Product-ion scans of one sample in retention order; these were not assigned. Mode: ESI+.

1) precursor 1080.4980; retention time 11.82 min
184.074 / 10000
1080.497 / 2590
86.097 / 2095
125.000 / 1615
185.077 / 533
91.929 / 403
98.985 / 265
104.108 / 114
186.079 / 102

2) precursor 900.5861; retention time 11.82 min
184.074 / 10000
86.097 / 1970
125.000 / 1002
900.593 / 731
185.077 / 577
71.074 / 181

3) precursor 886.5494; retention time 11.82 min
184.074 / 10000
86.097 / 2004
886.550 / 1113
125.000 / 949
828.558 / 438
185.077 / 426
827.576 / 258
198.089 / 248
829.515 / 157
104.108 / 131

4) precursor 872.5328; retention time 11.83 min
184.074 / 10000
86.097 / 1884
872.535 / 1096
125.000 / 1003
146.982 / 356
185.077 / 320
804.553 / 203
91.930 / 184
104.108 / 140

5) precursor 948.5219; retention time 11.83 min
184.074 / 10000
86.097 / 2094
125.000 / 1187
185.077 / 735
948.535 / 603
91.931 / 297
71.074 / 207
104.107 / 182
912.550 / 158
98.984 / 145

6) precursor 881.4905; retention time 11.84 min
184.074 / 10000
86.097 / 2285
125.000 / 1215
91.931 / 654
185.077 / 579
146.983 / 264
824.548 / 216
364.128 / 206
865.174 / 176
459.169 / 173

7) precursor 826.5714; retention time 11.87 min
184.074 / 10000
86.097 / 1733
826.573 / 1131
125.000 / 920
60.082 / 364
185.077 / 300
91.931 / 186
104.108 / 157
71.073 / 108

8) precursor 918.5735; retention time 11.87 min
184.074 / 10000
86.097 / 1980
918.577 / 1494
125.000 / 1248
185.077 / 347
71.074 / 176
104.108 / 159
98.985 / 122

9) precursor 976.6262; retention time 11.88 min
184.074 / 10000
918.575 / 2281
86.097 / 1769
125.000 / 1085
919.579 / 864
185.077 / 316
91.931 / 206
104.108 / 182
71.074 / 165
102.066 / 121

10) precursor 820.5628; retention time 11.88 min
184.074 / 10000
86.097 / 2428
820.561 / 1797
125.000 / 1276
91.932 / 569
60.082 / 467
185.077 / 373
104.108 / 198
71.074 / 142
784.579 / 126

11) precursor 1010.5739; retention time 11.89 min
184.074 / 10000
86.097 / 2225
1010.582 / 1614
125.000 / 1345
185.077 / 403
942.562 / 322
98.985 / 206
71.074 / 192
91.928 / 185
104.107 / 182

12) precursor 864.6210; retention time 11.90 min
184.074 / 10000
86.097 / 1610
806.569 / 1024
125.000 / 880
807.571 / 409
185.077 / 340
60.082 / 310
104.107 / 119
71.074 / 103

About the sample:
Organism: Homo sapiens
Instrument: Q-Exactive
Study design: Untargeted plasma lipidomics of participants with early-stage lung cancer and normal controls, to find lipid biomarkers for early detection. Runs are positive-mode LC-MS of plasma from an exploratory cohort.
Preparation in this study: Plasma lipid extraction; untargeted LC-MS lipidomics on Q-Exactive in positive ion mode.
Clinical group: normal control
Material: plasma
Method: positive mode LC-MS, Q-Exactive
Study: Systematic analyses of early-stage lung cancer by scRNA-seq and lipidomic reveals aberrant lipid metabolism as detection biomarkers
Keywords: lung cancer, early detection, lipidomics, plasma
